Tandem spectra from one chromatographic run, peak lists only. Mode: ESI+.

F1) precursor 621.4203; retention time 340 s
102.090 11
109.100 10
134.974 7
151.147 10
163.082 8
201.161 8
207.174 9
227.126 11
240.105 7
242.151 7
258.852 8
271.105 9
293.032 10
321.193 8
336.181 9
380.894 8
383.249 8
384.717 8
429.287 8
443.253 7
444.259 7
485.003 9
500.908 12
504.273 7
507.309 15
508.312 9
514.967 8
517.627 7
540.408 8
560.267 10
565.135 8
596.279 8
598.290 8
604.320 7
618.386 7
621.417 100

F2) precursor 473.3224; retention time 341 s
98.026 9
147.115 13
150.025 9
151.032 16
189.013 12
195.109 8
202.107 7
203.176 16
209.153 11
219.139 7
224.090 11
227.150 13
227.186 7
233.148 10
234.197 7
242.204 19
258.098 8
277.072 12
287.050 9
294.125 12
297.157 18
308.126 9
331.206 9
352.988 9
385.259 7
404.151 7
414.738 8
419.303 11
439.900 12
453.220 22
455.312 19
456.306 8
457.186 14
465.263 10
471.380 11
473.322 100

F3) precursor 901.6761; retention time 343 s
110.072 8
141.090 22
164.918 9
206.203 13
209.150 10
209.183 12
213.165 12
216.148 9
234.066 9
255.206 11
256.214 11
265.100 8
321.699 12
362.856 9
380.292 10
394.191 11
397.307 100
398.310 20
398.402 9
415.319 45
416.331 10
418.069 9
451.167 15
452.177 12
475.350 12
488.191 10
507.300 8
554.230 10
587.241 8
645.439 8
649.409 12
673.694 10
716.704 8
751.260 8
830.409 8
863.504 10

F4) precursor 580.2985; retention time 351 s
115.087 10
119.081 8
189.160 8
199.150 13
223.108 10
238.183 10
240.144 12
241.134 11
245.930 10
249.167 9
286.044 11
299.151 12
299.226 9
360.126 9
365.320 13
378.171 9
383.330 10
386.340 12
401.259 12
401.354 11
403.284 8
409.266 10
425.350 9
428.192 12
439.312 8
528.304 9
537.136 8
544.284 8
545.284 9
551.037 13
560.263 8
562.282 16
563.286 12
578.269 18
578.354 11
580.300 100

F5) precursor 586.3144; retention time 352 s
111.079 8
121.094 8
136.005 10
145.031 11
150.085 10
171.098 9
184.068 10
217.197 10
222.180 9
241.196 10
271.052 9
279.209 9
282.107 8
299.133 9
319.030 8
352.236 23
366.092 8
384.128 9
398.329 10
401.378 10
422.297 12
443.023 8
455.240 12
498.348 8
513.274 9
544.268 8
550.225 8
567.338 8
569.167 10
578.304 10
582.298 9
583.286 8
583.454 11
584.045 8
584.286 23
586.315 100

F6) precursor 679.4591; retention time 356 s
47.999 7
116.106 10
118.085 11
133.971 9
144.960 7
178.080 8
186.122 9
210.155 7
245.092 7
245.952 9
333.097 10
347.219 8
363.087 7
397.172 12
403.660 7
404.995 10
407.166 8
427.161 7
428.217 7
433.027 10
467.374 8
486.304 8
498.327 8
502.364 9
508.021 10
539.041 7
553.252 9
557.322 8
563.275 9
584.311 9
593.297 8
637.278 9
647.202 7
661.122 7
677.248 10
679.458 100

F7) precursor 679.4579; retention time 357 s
117.085 8
118.916 11
152.892 12
157.084 13
164.919 10
171.021 11
181.004 9
221.159 11
287.239 9
302.129 9
316.147 8
318.889 10
369.864 8
421.040 12
432.799 8
439.030 9
465.254 9
483.231 10
505.303 11
511.777 14
513.150 14
529.109 10
535.792 9
539.027 8
545.317 9
570.212 13
570.302 8
580.382 9
583.258 10
638.246 10
639.703 17
640.257 10
645.296 10
650.934 9
676.612 9
679.461 100

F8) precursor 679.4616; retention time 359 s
117.091 13
129.108 13
133.063 11
162.917 11
219.130 14
267.117 15
270.202 11
285.987 16
324.987 11
340.246 12
342.111 11
344.110 13
344.870 13
414.317 11
417.227 13
431.452 11
432.423 11
496.261 11
500.174 10
503.364 12
508.993 10
517.011 14
536.335 12
542.874 12
560.265 19
564.997 13
567.263 17
572.269 13
577.005 10
585.166 14
597.307 12
658.997 11
666.320 26
676.343 11
677.336 11
679.459 100

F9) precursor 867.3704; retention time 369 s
248.073 5
253.089 5
268.200 4
291.004 5
351.238 5
362.012 5
374.123 4
380.200 5
417.170 6
430.953 5
436.392 6
437.191 15
453.166 100
453.258 9
454.170 32
454.774 4
455.168 8
455.241 4
456.331 5
456.884 4
457.177 5
477.154 4
560.970 4
589.024 5
606.329 5
625.192 5
658.635 5
663.793 4
672.270 4
738.926 6
766.340 5
768.107 5
796.961 7
803.044 4
826.912 5
833.631 4

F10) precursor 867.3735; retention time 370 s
193.126 4
209.996 4
235.949 3
258.066 4
266.779 3
313.291 3
337.078 4
426.188 4
433.962 5
436.193 3
437.194 6
438.187 4
439.192 3
439.262 3
440.071 3
450.258 3
453.167 100
453.316 5
454.169 43
454.251 4
455.169 18
456.166 9
456.731 3
457.147 4
544.329 3
566.275 4
573.059 3
601.023 3
668.966 3
681.041 4
695.061 3
739.024 3
755.117 3
772.240 4
786.290 3
808.597 3

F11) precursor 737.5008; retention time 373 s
99.990 12
110.069 11
165.020 12
172.830 8
282.281 10
291.211 14
314.982 10
318.289 9
319.306 14
321.197 10
414.265 13
417.268 9
429.720 13
437.199 40
439.196 8
452.877 9
453.161 9
460.008 13
460.712 9
474.272 10
477.012 9
479.859 9
508.908 9
520.231 9
523.569 10
562.252 8
589.116 10
591.294 11
637.303 12
648.923 10
669.012 11
687.045 10
691.173 9
699.315 14
710.014 9
737.495 100

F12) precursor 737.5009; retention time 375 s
117.090 9
142.945 8
158.027 9
164.992 8
174.102 12
184.080 15
226.112 8
284.828 8
306.179 8
309.083 9
356.687 8
360.259 9
376.843 8
405.960 9
414.091 10
437.192 37
438.192 9
445.345 8
452.835 8
454.173 9
473.009 11
513.155 9
529.984 9
538.281 10
591.063 11
618.199 10
620.247 9
629.055 9
633.345 9
635.067 8
642.276 12
676.137 8
682.967 10
699.329 9
734.395 8
737.502 100

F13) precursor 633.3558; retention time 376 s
85.027 27
107.083 15
109.101 16
116.055 16
117.069 18
121.103 27
122.025 16
130.086 41
131.085 14
135.118 15
138.004 14
144.099 30
146.982 15
147.115 17
171.125 20
179.182 19
183.116 15
196.118 15
256.195 16
274.109 15
374.166 15
375.001 16
410.213 19
411.238 23
421.323 14
424.982 19
455.316 14
464.144 15
478.180 15
484.267 16
486.255 15
507.326 15
589.362 14
631.340 17
631.375 15
633.357 100

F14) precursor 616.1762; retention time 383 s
87.103 15
110.072 10
110.105 13
135.117 9
159.021 9
165.951 9
171.096 10
171.937 8
181.011 9
184.068 9
191.181 12
203.174 10
218.151 10
256.217 11
261.185 10
315.356 13
341.711 11
365.234 11
365.899 9
385.355 13
400.323 9
441.469 10
443.331 10
473.155 8
500.775 9
510.075 11
538.110 9
543.384 9
555.175 14
557.164 38
558.168 28
581.038 10
583.398 9
601.367 11
614.190 18
616.177 100

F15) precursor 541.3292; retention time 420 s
86.098 9
87.041 9
102.080 8
104.108 41
111.047 10
142.937 9
170.120 9
175.150 10
180.895 9
184.071 8
190.094 11
215.184 9
223.099 7
230.086 9
276.043 9
293.232 10
309.194 11
311.281 7
319.222 8
339.194 10
339.220 8
339.292 16
360.036 8
391.983 8
424.981 9
433.088 8
475.393 9
482.754 9
485.263 100
486.262 11
486.272 9
487.023 8
504.277 9
504.339 8
523.359 10
537.067 8

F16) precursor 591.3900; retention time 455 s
80.064 13
86.094 9
97.099 12
123.923 9
131.031 10
139.155 13
147.079 12
148.003 11
151.077 100
152.079 13
173.130 14
175.072 10
184.069 9
186.062 9
191.108 21
199.077 9
205.122 9
206.125 10
217.090 22
218.082 11
247.093 13
255.104 9
303.187 10
309.145 10
335.274 9
337.209 10
345.247 9
357.149 9
395.375 9
409.049 9
426.257 16
435.010 9
438.258 9
464.354 11
480.355 30
519.329 9

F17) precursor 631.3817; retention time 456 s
151.074 8
164.928 9
174.026 11
180.980 10
184.074 39
199.023 14
199.031 11
217.072 10
257.983 10
274.273 9
277.171 12
293.209 9
350.892 9
371.069 9
378.407 12
414.309 11
417.390 9
446.394 8
455.350 100
456.355 23
456.824 9
457.364 8
457.432 13
459.850 10
477.111 9
488.287 9
496.381 10
499.077 11
546.367 8
547.981 8
556.182 8
589.367 11
593.224 12
598.178 8
629.070 9
631.386 27

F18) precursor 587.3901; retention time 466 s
72.001 12
109.102 16
134.056 9
137.092 8
165.090 100
165.119 9
166.090 11
235.134 12
245.073 11
261.073 9
261.108 7
283.160 6
294.179 13
324.028 9
328.213 8
343.248 11
346.744 8
349.987 9
375.227 11
385.177 9
420.233 10
429.229 8
491.366 17
501.161 8
503.143 8
525.685 10
527.094 9
540.375 6
555.090 8
570.380 10
574.510 10
585.295 8
587.399 10

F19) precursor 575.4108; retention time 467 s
142.947 12
156.997 12
167.040 12
183.845 10
184.090 11
184.887 8
200.856 6
214.092 12
249.942 13
250.877 8
251.182 14
266.892 12
322.216 6
345.195 12
364.253 11
366.294 13
369.340 8
396.289 11
399.270 11
433.262 8
444.141 9
462.167 11
470.253 9
494.371 9
501.388 10
513.248 10
540.343 9
561.105 11
562.241 12
565.725 9
572.411 7
573.393 10
575.410 100

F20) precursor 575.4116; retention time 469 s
93.029 8
113.000 11
126.857 8
131.001 11
173.096 8
184.072 9
228.077 10
249.902 6
279.190 12
289.084 10
309.089 12
314.280 10
334.877 9
338.770 10
354.176 10
380.304 14
383.143 8
404.231 8
407.206 10
421.097 8
451.224 10
454.380 6
463.262 7
521.319 9
533.329 8
535.180 7
538.598 11
539.299 8
560.259 7
571.218 9
572.179 7
573.225 7
573.363 8
575.413 100

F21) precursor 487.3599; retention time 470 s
125.057 8
125.099 12
143.085 10
153.037 7
191.238 7
240.881 6
254.251 5
256.268 9
317.166 7
340.935 9
352.263 6
377.252 9
383.104 4
383.198 8
401.155 10
429.390 10
437.186 6
471.315 5
487.360 100

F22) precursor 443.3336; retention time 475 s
154.944 8
157.084 11
197.189 10
204.064 9
229.053 5
258.883 11
279.891 7
287.903 9
297.239 5
304.681 4
305.188 8
317.290 6
325.160 7
345.125 6
354.232 9
399.136 8
399.199 4
432.522 4
440.496 5
443.331 100

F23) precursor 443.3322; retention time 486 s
86.091 11
90.051 10
90.976 9
97.060 8
118.962 9
123.116 11
143.002 8
149.130 12
156.974 9
158.110 9
161.101 7
163.151 10
163.982 9
164.981 9
184.954 11
187.025 9
226.132 8
245.039 7
250.244 5
254.061 5
286.168 9
287.272 9
305.195 5
321.200 6
323.248 5
335.160 9
337.267 9
354.183 5
357.250 14
371.226 7
377.266 22
378.279 6
399.139 7
418.283 8
440.396 7
443.331 100

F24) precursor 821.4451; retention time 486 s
149.135 14
164.923 16
226.901 16
245.148 17
249.123 15
265.109 21
297.153 16
298.151 15
322.834 15
347.292 16
377.263 14
378.264 15
395.213 16
418.222 17
444.963 14
453.160 18
469.323 14
507.196 14
515.819 15
523.113 17
580.223 26
581.238 40
582.255 23
599.254 23
619.033 15
641.504 15
647.350 17
701.042 14
744.589 15
785.429 100
785.570 20
786.350 22
786.424 33
787.450 43
790.156 19
803.456 21

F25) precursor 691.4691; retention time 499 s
115.074 14
141.965 13
142.949 10
184.072 100
185.079 10
197.094 13
216.928 15
264.033 12
273.171 9
296.140 11
305.108 15
306.290 10
311.348 10
351.253 21
371.157 11
379.309 10
394.965 13
412.971 12
423.180 10
434.235 9
441.135 9
449.309 10
451.360 11
462.082 7
469.319 14
491.230 9
496.358 8
498.362 9
529.100 12
548.474 12
577.302 11
591.318 9
633.134 8
653.315 14
677.869 8
691.459 21

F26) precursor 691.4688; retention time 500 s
119.998 12
146.946 12
177.102 7
183.982 8
184.039 7
184.073 100
184.101 16
187.001 10
222.880 15
301.162 11
302.129 7
311.120 9
311.253 8
325.002 11
325.124 14
355.160 10
365.313 9
375.247 8
388.242 10
394.941 8
442.986 7
449.756 7
452.365 7
468.316 11
477.219 9
480.281 6
489.183 8
530.798 7
590.433 7
600.391 8
635.206 10
636.429 8
643.823 10
653.457 10
681.481 7
689.626 10

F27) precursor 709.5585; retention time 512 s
89.894 2
107.109 2
138.907 3
181.034 3
184.071 3
186.094 3
218.236 2
239.738 2
303.201 2
306.053 3
311.277 2
313.157 3
317.003 3
349.255 2
350.210 5
351.247 4
352.261 2
352.998 2
353.208 3
353.265 100
354.267 30
355.269 4
355.884 4
356.270 3
357.209 3
363.776 3
373.358 2
377.261 3
379.281 77
379.359 3
380.284 25
380.336 3
381.288 4
400.220 2
654.377 2
706.479 2

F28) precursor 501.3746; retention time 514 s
117.971 8
142.947 8
169.056 7
172.018 14
193.159 8
199.069 7
200.153 6
221.029 9
222.201 8
235.183 10
263.101 10
339.213 10
341.186 10
371.158 8
375.197 9
379.278 7
431.238 7
455.318 6
462.262 5
495.695 6
498.385 6
499.308 6
501.371 100

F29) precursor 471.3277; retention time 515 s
124.114 12
139.111 7
194.987 8
229.035 6
286.067 5
318.821 8
335.168 7
337.209 9
368.798 11
373.090 5
375.320 8
381.220 6
390.234 6
414.685 11
427.164 10
445.009 6
453.338 8
455.211 8
468.841 7
469.309 6
469.357 8
471.328 100

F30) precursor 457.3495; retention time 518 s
86.098 12
97.099 10
108.085 11
122.065 10
149.130 8
153.091 8
183.177 7
231.019 5
257.147 11
259.789 6
299.275 9
310.745 5
313.139 5
329.244 10
337.202 6
339.311 8
354.202 5
373.220 7
383.735 8
413.297 8
455.219 14
455.321 8
455.401 8
457.346 100

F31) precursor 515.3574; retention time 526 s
135.121 9
143.016 12
159.115 11
160.911 16
164.928 10
176.064 13
177.113 11
182.000 15
182.051 12
195.062 12
223.153 9
227.144 11
252.046 9
263.184 11
269.060 8
283.273 11
287.151 11
307.107 9
312.819 8
313.192 11
314.759 9
323.309 14
341.938 12
353.334 11
363.166 9
379.277 9
383.283 9
419.275 12
457.350 12
462.278 8
469.294 11
474.279 9
475.323 9
499.378 8
513.510 16
515.357 100

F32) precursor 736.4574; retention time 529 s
105.084 14
111.117 13
165.090 51
166.089 12
167.100 14
179.049 21
184.072 76
184.112 13
220.170 11
242.274 15
257.124 28
282.845 14
293.130 14
305.271 16
308.031 16
308.089 100
308.143 13
309.076 15
309.100 21
311.091 15
375.277 19
376.754 15
379.304 12
383.299 16
408.297 13
410.364 12
421.893 12
430.857 12
474.742 12
537.385 12
580.237 15
658.517 15
689.385 15
720.544 13
733.586 13
734.652 12

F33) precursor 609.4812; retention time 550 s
142.088 9
183.969 6
184.075 9
186.917 7
187.064 7
187.221 7
220.164 12
242.296 7
302.814 8
310.307 10
327.163 6
327.228 100
328.230 29
329.172 7
329.247 10
333.279 6
341.306 6
345.221 6
356.045 9
360.010 10
363.238 8
372.173 6
389.308 9
396.301 7
421.212 12
445.307 6
453.321 11
454.202 7
477.324 9
485.397 8
529.416 6
530.409 8
572.227 7
606.442 8
607.245 7
607.418 7

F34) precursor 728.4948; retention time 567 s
116.980 9
117.088 11
118.091 10
175.134 11
186.113 10
215.142 11
221.150 9
227.177 12
233.175 16
258.890 15
302.143 9
302.706 10
338.027 11
355.929 9
360.749 9
370.185 9
405.123 10
425.158 9
476.776 10
487.338 9
499.379 9
504.679 11
544.649 10
560.739 9
587.534 11
655.521 13
683.982 9
684.093 10
685.433 100
686.439 61
687.443 31
688.525 10
708.457 9
725.537 14
726.560 10
728.493 17

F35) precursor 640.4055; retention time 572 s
115.078 18
145.084 23
147.115 20
171.106 23
174.940 21
179.132 25
197.222 18
200.123 23
203.127 37
230.138 26
242.296 20
244.166 16
261.171 21
291.224 14
299.161 17
319.210 14
350.944 17
362.117 17
366.245 17
384.752 17
391.295 18
400.363 14
417.304 21
419.325 17
442.200 29
446.711 17
457.283 16
471.105 16
476.282 17
509.742 19
524.351 17
597.447 16
601.507 15
621.320 20
638.392 17
640.408 100

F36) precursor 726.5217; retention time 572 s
81.029 6
100.095 6
117.092 6
157.121 6
175.128 5
186.123 23
204.075 5
213.113 5
215.153 8
233.173 9
242.847 5
244.166 6
273.187 5
291.214 6
301.221 5
302.215 6
319.261 5
349.144 4
362.276 5
392.992 5
399.302 6
403.192 6
446.709 4
447.289 4
454.333 6
504.746 5
560.282 5
582.505 5
658.171 5
675.722 5
685.434 100
685.520 6
686.436 45
687.232 5
687.425 5
688.424 6

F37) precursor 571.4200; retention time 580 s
83.083 9
91.019 6
133.087 10
134.042 9
138.053 10
155.139 11
172.890 7
172.937 11
184.072 7
185.044 12
191.140 6
223.147 11
229.105 8
234.014 11
239.015 7
284.296 12
291.133 7
311.299 9
313.157 7
330.385 11
342.781 7
357.243 8
371.161 7
383.229 13
415.099 9
421.232 7
446.693 9
486.335 7
515.183 10
527.492 7
528.292 12
569.183 10
569.301 8
569.430 9
569.558 11
571.417 100

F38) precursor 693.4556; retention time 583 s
87.041 7
184.073 7
203.125 8
208.891 9
211.101 8
223.162 8
224.920 8
250.122 7
300.287 8
324.995 8
329.244 9
337.103 8
364.781 8
385.169 10
404.359 7
406.224 7
426.478 11
429.291 9
437.081 8
437.224 10
475.115 7
483.353 9
496.265 8
501.308 8
505.353 18
506.369 17
537.385 7
544.088 8
546.390 7
552.321 8
597.482 8
649.109 9
663.428 7
690.508 9
691.447 8
693.452 100

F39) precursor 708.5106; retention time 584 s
125.081 6
160.040 11
184.082 16
185.097 7
188.071 8
200.119 7
243.092 6
256.927 8
261.144 8
279.090 6
327.091 6
405.219 6
419.321 6
439.203 21
453.224 7
475.250 7
495.266 54
495.343 10
496.266 12
497.284 8
551.328 87
552.333 25
577.006 6
579.597 7
606.148 7
607.392 100
608.391 40
609.395 20
610.396 7
612.147 6
663.458 76
664.458 80
664.618 6
665.459 15
665.534 11
708.503 14

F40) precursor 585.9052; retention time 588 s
121.087 8
142.140 8
142.954 8
167.036 8
177.121 11
181.088 10
212.107 9
215.161 7
227.123 8
235.167 14
252.214 9
285.896 12
287.141 10
299.140 100
300.144 20
301.163 8
353.242 11
354.274 7
359.170 10
361.271 8
371.901 10
381.317 9
415.261 8
421.241 8
427.034 8
446.714 10
455.186 9
467.306 9
531.486 11
548.028 10
582.367 10
582.882 11
583.376 18
584.210 9
584.297 8

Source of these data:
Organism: Mus musculus
Instrument: maXis
Study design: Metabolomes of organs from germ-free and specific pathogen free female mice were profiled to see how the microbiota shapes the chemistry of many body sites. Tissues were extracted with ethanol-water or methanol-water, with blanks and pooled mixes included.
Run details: extract: ethanol-water (9:1); sex: female; health: healthy; method: extraction ethanol-water (9:1); C18 positive ESI; genotype: germ free
Title: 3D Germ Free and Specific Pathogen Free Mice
